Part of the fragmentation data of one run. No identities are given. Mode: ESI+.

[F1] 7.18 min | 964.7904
strong (>30%): 574.518 964.795
medium (5-30%): 413.266

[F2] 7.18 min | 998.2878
strong (>30%): 355.070 371.101 429.088 445.120 503.107 963.252 998.288
medium (5-30%): 223.063 266.999 281.051 297.083 341.018 415.037 519.138
weak (<5%): 207.032 221.084 295.103 577.125 593.157 651.145 725.164 741.196 947.222 995.100

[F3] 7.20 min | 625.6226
strong (>30%): 534.522 625.624
medium (5-30%): 74.098 264.267 552.503 552.541
weak (<5%): 88.114 282.281 504.507 516.534 535.138 608.377 608.432 608.569

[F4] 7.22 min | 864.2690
strong (>30%): 864.265
medium (5-30%): 237.081 281.053 341.021 355.071 371.102 429.091 445.122 815.213
weak (<5%): 221.083 267.001 297.080 503.112 519.134 577.109 577.143 743.438 799.186 804.406 804.481 815.170 815.251 829.209 829.239

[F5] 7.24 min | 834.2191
strong (>30%): 355.070 371.101 834.220
medium (5-30%): 281.051 341.018 429.089 445.120
weak (<5%): 207.031 223.063 266.999 297.083 447.102 503.107 519.139

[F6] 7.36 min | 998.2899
strong (>30%): 998.288
medium (5-30%): 355.069 371.100 429.090 445.120 503.108 963.256
weak (<5%): 221.084 223.062 266.997 281.050 295.106 297.081 341.018 415.034 519.137 577.120 579.534 593.160 667.170 720.569 725.165 741.192

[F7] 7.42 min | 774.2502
strong (>30%): 371.101 774.255
medium (5-30%): 281.052 341.021 355.072 429.089 445.123
weak (<5%): 147.066 221.085 223.066 266.999 297.074 297.088 415.031 503.104 503.123 519.138 764.518

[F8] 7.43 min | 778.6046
strong (>30%): 579.536 778.608
medium (5-30%): 720.555
weak (<5%): 59.062 221.047 283.264 743.604 743.639 776.143

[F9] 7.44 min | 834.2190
strong (>30%): 834.219
medium (5-30%): 281.052 355.071 371.102 429.089 445.120
weak (<5%): 207.031 223.063 267.000 297.083 341.020 447.106 503.108 519.133 831.578

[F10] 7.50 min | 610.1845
strong (>30%): 355.070 610.183
medium (5-30%): 147.066 221.084 267.000 281.052 326.966 400.986 415.037 489.054 577.127
weak (<5%): 371.100

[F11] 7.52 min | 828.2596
strong (>30%): 828.262
medium (5-30%): 281.054 341.016 355.074 429.086 768.606 785.591 811.227
weak (<5%): 207.034 221.078 266.998 295.103 489.065 503.114 579.537 601.503 602.523 725.497 765.503 784.580 784.622 786.579 786.619 825.613

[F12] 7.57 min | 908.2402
strong (>30%): 908.239
medium (5-30%): 281.051 341.020 355.070 371.101 429.089 445.121
weak (<5%): 223.065 266.999 297.082 299.062 415.040 503.110 519.140 521.120

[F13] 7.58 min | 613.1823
strong (>30%): 613.182
medium (5-30%): 356.070 357.069 358.067
weak (<5%): 221.085 222.084 223.081 224.084 267.001 267.999 268.993 269.994 281.049 282.051 283.050 284.045 355.068 374.100 402.987 403.975 403.995 417.030 418.034 492.057 580.110 580.133 596.136 611.239

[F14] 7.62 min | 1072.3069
strong (>30%): 355.071 371.102 429.090 445.121 1037.273 1072.307
medium (5-30%): 281.052 341.019 503.109 519.140 577.126
weak (<5%): 207.032 221.084 223.063 267.000 295.104 297.083 369.121 415.038 593.157 667.172 799.181 815.215 1021.240 1068.882

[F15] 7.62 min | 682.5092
strong (>30%): 609.399 665.462
medium (5-30%): 496.271 497.273 552.333 553.336 608.394
weak (<5%): 664.458

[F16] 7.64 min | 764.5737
strong (>30%): 102.128 184.073 579.534 663.454
medium (5-30%): 185.077 186.077 495.267 551.326 607.391
weak (<5%): 101.108 762.140

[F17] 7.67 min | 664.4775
strong (>30%): 496.270 552.333 608.396
medium (5-30%): 439.202 440.207 495.265 551.328 607.391
weak (<5%): 383.141 384.144

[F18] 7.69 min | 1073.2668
strong (>30%): 355.071 356.071 371.102 372.104 429.090 430.090 445.121 446.122 1038.276
medium (5-30%): 221.085 267.000 281.052 282.052 297.082 341.018 342.020 503.109 504.109 519.140 520.143 577.125 578.128 1022.235
weak (<5%): 223.064 415.036 800.184 816.214 1069.883

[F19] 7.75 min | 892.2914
strong (>30%): 892.297
medium (5-30%): 281.052 355.071 371.100 445.122 815.213
weak (<5%): 221.085 297.087 341.019 400.991 415.033 429.081 429.104 503.097 503.114 519.153 577.130 722.587 784.550 784.583 785.578 832.394 832.432 857.717

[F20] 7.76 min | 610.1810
strong (>30%): 355.069 610.184
medium (5-30%): 221.083 267.000 281.048 400.982
weak (<5%): 73.043 147.065 281.059 371.105 415.033

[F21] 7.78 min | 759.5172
strong (>30%): 759.528
medium (5-30%): 97.076
weak (<5%): 355.056 355.096 699.495

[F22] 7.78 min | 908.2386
strong (>30%): 355.071 371.102 445.121 908.240
medium (5-30%): 281.052 341.019 429.089 519.139
weak (<5%): 223.064 267.000 297.081 415.038 503.110 521.118

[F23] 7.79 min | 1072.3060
strong (>30%): 1072.312
medium (5-30%): 355.069 371.102 429.094 445.123 1037.278
weak (<5%): 221.083 267.004 281.054 297.082 341.020 503.112 519.141 577.115 577.136 593.163 663.452 664.453 665.482 667.191 741.206 1021.226 1042.139 1068.936

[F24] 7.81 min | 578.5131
strong (>30%): 301.139 308.257
medium (5-30%): 247.243 264.269 414.263 534.529 561.368
weak (<5%): 81.070 301.172 518.325 543.506

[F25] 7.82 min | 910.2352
strong (>30%): 910.241
medium (5-30%): 281.051 341.019 355.072 356.072 357.070 371.103 372.104 373.101 429.090 431.088 445.122 446.121 447.120
weak (<5%): 223.064 266.999 282.053 283.050 297.084 299.077 342.019 343.018 430.092 503.110 505.108 519.141 520.140 521.135

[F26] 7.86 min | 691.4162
strong (>30%): 413.266
medium (5-30%): 301.142 691.419

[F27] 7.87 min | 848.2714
strong (>30%): 848.273
medium (5-30%): 281.050 341.019 355.070 371.102 429.089 445.120
weak (<5%): 221.085 223.065 266.997 297.084 415.034 503.099 519.134 519.153 593.148

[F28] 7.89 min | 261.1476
strong (>30%): 98.975 99.979 160.003 201.067
medium (5-30%): 88.109 139.998 158.996 159.028 159.033 160.037 200.970 201.025 222.799 222.911 227.190 242.969 244.125

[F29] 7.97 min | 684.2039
strong (>30%): 429.088 684.203
medium (5-30%): 221.084 341.018 355.070
weak (<5%): 147.065 207.031 266.999 281.050 295.104 324.987 400.985 489.053

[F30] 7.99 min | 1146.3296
strong (>30%): 371.101 1111.291 1146.326
medium (5-30%): 281.051 341.017 355.070 429.088 445.120 503.108 519.139
weak (<5%): 207.031 221.084 223.063 266.999 295.102 297.082 369.122 415.036 577.127 593.156 651.143 741.191 873.197 889.233 1095.259 1142.670

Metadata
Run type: standard
Material: lipid standards
Method: QTOF positive mode
Dataset: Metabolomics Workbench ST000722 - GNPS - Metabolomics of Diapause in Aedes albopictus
